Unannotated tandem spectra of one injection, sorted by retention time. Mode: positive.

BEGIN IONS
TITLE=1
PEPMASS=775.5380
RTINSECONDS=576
773.7616 18
773.5046 41
773.2598 58
773.1335 11
773.0103 91
772.7607 100
772.5076 99
772.1291 33
772.0091 52
771.7928 24
771.5062 17
737.4908 16
721.4672 66
679.4518 14
621.4078 16
597.4760 63
575.4938 32
563.3705 16
505.3248 19
447.2861 21
389.2462 20
371.2348 9
331.2070 9
313.1927 12
233.1709 15
186.1210 15
184.0699 56
175.1303 32
157.1202 13
157.1010 14
146.9789 72
117.0890 40
115.0739 18
END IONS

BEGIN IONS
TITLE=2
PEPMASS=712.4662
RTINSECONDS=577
712.4681 100
710.8640 1
710.8040 1
710.7130 5
710.4606 5
710.1383 1
710.0856 1
709.9259 1
709.7561 1
709.6680 1
709.4205 3
709.1714 1
709.0876 3
708.9872 1
708.7533 1
688.7780 1
688.4430 2
688.1096 2
389.2410 1
157.1185 1
117.0879 1
END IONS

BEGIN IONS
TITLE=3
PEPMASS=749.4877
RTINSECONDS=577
749.4880 100
747.9871 3
747.7376 4
747.4861 12
747.2358 8
747.1521 12
746.9861 4
746.8184 22
746.6930 1
746.4841 33
746.3511 1
746.1506 24
745.9427 1
745.8253 1
736.7359 1
736.4894 1
736.2318 1
726.8095 1
726.4850 1
726.1541 2
725.8176 5
725.4810 4
713.4699 1
712.9732 3
712.4723 3
184.0685 2
101.0572 2
END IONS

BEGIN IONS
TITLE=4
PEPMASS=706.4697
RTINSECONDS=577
706.4709 100
704.7629 1
704.4517 2
704.1212 3
703.9590 1
703.7864 4
703.7028 1
703.4529 11
703.1181 15
702.9205 2
702.7840 6
688.4396 1
688.1116 1
683.4410 2
683.1000 2
682.7679 2
661.4366 1
184.0686 5
157.1190 1
END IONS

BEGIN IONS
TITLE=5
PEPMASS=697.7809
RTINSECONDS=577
697.7828 100
695.7916 2
695.4670 3
695.4156 4
695.1667 2
695.0783 2
694.9115 5
694.7443 4
694.6637 4
694.4134 7
694.0796 2
674.1014 3
673.7686 8
673.4330 6
662.9401 6
662.4429 20
661.9399 44
661.4382 58
311.2879 3
184.0692 5
157.1179 3
131.1027 3
117.0870 1
115.0718 1
END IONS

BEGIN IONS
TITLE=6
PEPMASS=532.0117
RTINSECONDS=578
532.3456 100
532.0897 2
532.0120 92
531.6738 8
531.3419 21
END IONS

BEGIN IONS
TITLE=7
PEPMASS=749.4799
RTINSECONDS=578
749.4797 100
747.9787 2
747.7313 3
747.4789 10
747.2273 5
747.1439 10
746.9775 4
746.8105 19
746.6767 1
746.5718 1
746.4760 27
746.3364 1
746.1411 20
745.9355 1
745.8211 1
736.4689 1
736.2194 1
731.7997 1
731.4649 1
726.4755 1
726.1429 2
725.8090 3
725.4760 3
713.4669 1
712.9659 4
712.4623 4
184.0669 3
146.9760 1
101.0560 3
END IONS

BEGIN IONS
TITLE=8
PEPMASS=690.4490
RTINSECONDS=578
690.4502 100
688.7696 10
688.4348 15
688.1004 14
687.8975 1
687.7579 2
687.6502 1
687.4200 2
669.9289 1
669.4236 1
668.7540 1
668.4187 1
668.0811 1
661.9328 1
661.4295 3
184.0665 2
157.1166 1
117.0874 1
END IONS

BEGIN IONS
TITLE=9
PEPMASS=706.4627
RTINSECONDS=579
706.4625 100
704.7579 1
704.4156 1
704.1138 2
703.7805 3
703.7076 1
703.4440 9
703.1096 8
702.9084 1
702.7765 4
691.1478 1
688.4323 1
688.1002 1
683.7640 1
683.4273 2
683.0968 3
682.7604 3
371.2259 1
184.0658 5
157.1167 2
99.0780 1
END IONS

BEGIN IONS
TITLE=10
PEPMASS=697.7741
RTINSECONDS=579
697.7741 100
695.6546 2
695.4495 4
695.4174 5
695.1597 4
695.0732 3
694.9050 6
694.7363 3
694.6586 6
694.4027 6
694.1669 2
674.4276 2
674.0967 4
673.7614 6
673.4254 7
662.4335 6
661.9309 16
661.4296 19
429.2660 2
311.2830 3
189.1406 2
184.0685 5
157.1173 4
131.1012 3
99.0771 2
END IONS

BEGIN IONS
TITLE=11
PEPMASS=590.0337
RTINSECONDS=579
590.0349 100
588.3619 1
587.5298 29
587.4695 3
587.3540 1
581.3223 1
566.0291 1
371.2007 1
157.1168 1
99.0772 1
END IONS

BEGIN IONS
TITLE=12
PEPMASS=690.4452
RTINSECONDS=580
690.4453 100
688.7648 2
688.4304 3
688.0956 3
669.4214 1
157.1158 1
END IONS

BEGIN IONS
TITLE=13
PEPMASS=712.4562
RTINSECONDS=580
712.4567 100
710.9464 2
710.6986 2
710.4474 2
709.6548 1
709.4027 1
691.4355 1
688.4293 1
157.1162 1
END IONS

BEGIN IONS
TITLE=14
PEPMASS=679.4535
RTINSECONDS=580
677.7484 7
677.4141 11
676.8920 8
676.6359 15
676.3837 9
659.4128 14
659.0809 23
658.7446 22
654.0731 7
653.7402 18
653.4120 8
545.3437 7
527.3312 11
487.3041 14
469.2876 7
430.2659 9
429.2647 24
411.2550 10
371.2253 17
353.2159 13
295.1743 11
233.1637 9
215.1555 23
177.1114 7
158.1184 12
157.1153 100
117.0863 10
115.0709 17
99.0767 27
END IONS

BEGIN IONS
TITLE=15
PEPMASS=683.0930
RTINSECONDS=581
683.0938 100
681.4142 4
680.8978 2
680.6368 5
680.3889 8
680.1382 6
679.8872 10
679.6317 9
679.4247 3
679.3892 4
662.0969 2
661.4203 3
659.4119 5
659.0840 7
658.7456 7
545.3432 3
527.3351 3
487.3021 4
469.2924 4
430.2698 3
429.2653 9
411.2545 3
371.2255 8
353.2154 5
295.1773 4
215.1535 6
177.1116 2
158.1185 5
157.1154 35
117.0862 3
115.0708 5
99.0762 7
81.0276 3
END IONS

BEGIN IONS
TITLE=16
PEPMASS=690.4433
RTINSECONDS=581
690.4434 100
688.4278 1
688.0930 1
669.9229 1
669.4202 1
157.1153 1
END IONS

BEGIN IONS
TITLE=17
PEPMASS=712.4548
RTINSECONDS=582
712.4555 100
710.9503 2
710.6986 3
710.4462 2
710.1291 1
709.6578 1
709.4069 1
691.4350 1
157.1150 1
END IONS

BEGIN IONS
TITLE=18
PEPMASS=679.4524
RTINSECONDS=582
677.4111 6
676.6370 6
676.3887 7
659.4125 9
659.0816 9
658.7455 7
654.0732 8
653.7369 11
643.4086 6
585.3735 5
545.3408 8
527.3307 10
487.3036 12
469.2929 8
430.2676 7
429.2645 26
411.2522 9
371.2248 20
353.2127 15
313.1837 7
295.1753 11
273.1943 6
255.1449 7
233.1647 5
215.1541 22
177.1110 9
158.1190 12
157.1153 100
117.0859 7
115.0705 15
99.0759 26
81.0276 6
END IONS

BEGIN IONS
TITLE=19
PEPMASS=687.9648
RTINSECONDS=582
685.9435 18
685.4446 48
684.9455 100
684.4420 97
670.4240 20
669.9250 56
669.4202 72
668.4102 12
668.0739 11
429.2633 13
371.2237 10
215.1546 14
206.1305 14
184.0653 11
177.1116 12
157.1151 77
99.0765 12
END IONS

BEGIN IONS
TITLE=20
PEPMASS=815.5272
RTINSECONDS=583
815.5281 100
812.4775 1
812.1451 1
811.8039 1
786.5054 1
785.5003 1
184.0649 2
175.1254 1
117.0857 1
END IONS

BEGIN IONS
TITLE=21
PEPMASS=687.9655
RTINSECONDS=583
686.4330 9
685.9439 14
685.4455 44
684.9444 76
684.4423 69
670.4244 25
669.9227 75
669.4206 100
668.4088 9
429.2635 12
371.2216 10
215.1540 21
206.1301 9
184.0644 9
177.1104 11
158.1200 11
157.1149 81
115.0704 12
99.0760 22
END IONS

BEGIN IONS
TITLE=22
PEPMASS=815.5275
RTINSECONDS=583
815.5281 100
812.4705 1
812.1425 1
811.8098 1
184.0644 1
175.1254 1
117.0852 1
END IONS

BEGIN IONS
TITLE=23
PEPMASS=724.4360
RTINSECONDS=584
722.7852 17
722.4503 26
722.1152 22
721.7809 3
721.4480 5
720.9518 2
692.4501 3
691.9484 13
691.4461 41
690.9449 82
690.4437 100
END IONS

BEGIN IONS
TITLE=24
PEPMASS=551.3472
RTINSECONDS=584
551.3478 100
549.3358 1
447.2743 1
438.2677 1
175.1260 1
117.0854 1
END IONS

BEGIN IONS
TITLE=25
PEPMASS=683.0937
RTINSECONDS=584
683.0951 100
680.3948 6
680.1349 8
679.8843 10
679.6311 7
679.4302 6
661.4286 6
659.4098 6
659.0760 5
643.4075 6
603.3813 6
585.3723 7
545.3445 8
527.3311 9
488.3083 6
487.3045 10
469.2917 9
430.2670 9
429.2621 26
411.2535 9
372.2283 5
371.2243 26
353.2133 15
313.1830 7
295.1762 13
273.1928 6
255.1440 5
215.1537 20
177.1096 7
175.1252 5
158.1193 12
157.1150 100
117.0855 7
115.0700 18
99.0764 31
81.0281 9
END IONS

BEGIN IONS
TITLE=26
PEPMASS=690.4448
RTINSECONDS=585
690.4448 100
669.9231 1
669.4222 1
157.1156 1
END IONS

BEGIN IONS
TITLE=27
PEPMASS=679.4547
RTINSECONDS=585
677.4124 5
661.4239 4
653.7342 5
643.4145 5
603.3835 5
585.3740 6
545.3449 6
527.3351 10
488.3099 4
487.3052 12
469.2946 9
430.2690 5
429.2639 21
411.2554 8
372.2297 5
371.2243 22
353.2141 11
313.1855 6
295.1758 10
273.1956 5
255.1456 6
233.1636 4
215.1548 21
177.1122 9
175.1260 4
158.1196 11
157.1158 100
117.0859 4
115.0706 12
99.0765 21
81.0285 9
END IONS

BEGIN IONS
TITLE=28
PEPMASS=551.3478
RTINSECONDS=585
551.3500 100
549.3358 1
117.0837 1
END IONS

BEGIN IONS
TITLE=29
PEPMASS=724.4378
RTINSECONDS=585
722.7859 16
722.4521 25
722.1178 22
721.7784 3
721.4496 4
692.4533 3
691.9498 13
691.4484 39
690.9470 79
690.4449 100
END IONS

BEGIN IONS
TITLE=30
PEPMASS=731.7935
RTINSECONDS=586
731.7928 100
729.4772 2
729.4293 2
729.0891 4
728.9365 2
728.7519 9
728.6818 2
728.4214 13
728.1743 3
728.0911 4
727.9635 1
716.3981 2
708.4453 2
708.1141 3
707.7751 7
707.4464 4
691.4504 2
690.9487 4
690.4444 5
491.2977 1
447.2743 2
184.0647 19
117.0868 2
END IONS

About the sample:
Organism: Mus musculus
Instrument: impact
Preparation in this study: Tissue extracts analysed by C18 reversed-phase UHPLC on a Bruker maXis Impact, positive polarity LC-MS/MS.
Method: C18 RP-UHPLC positive maXis Impact
Treatment: Candida colonization
Material: vagina
Repository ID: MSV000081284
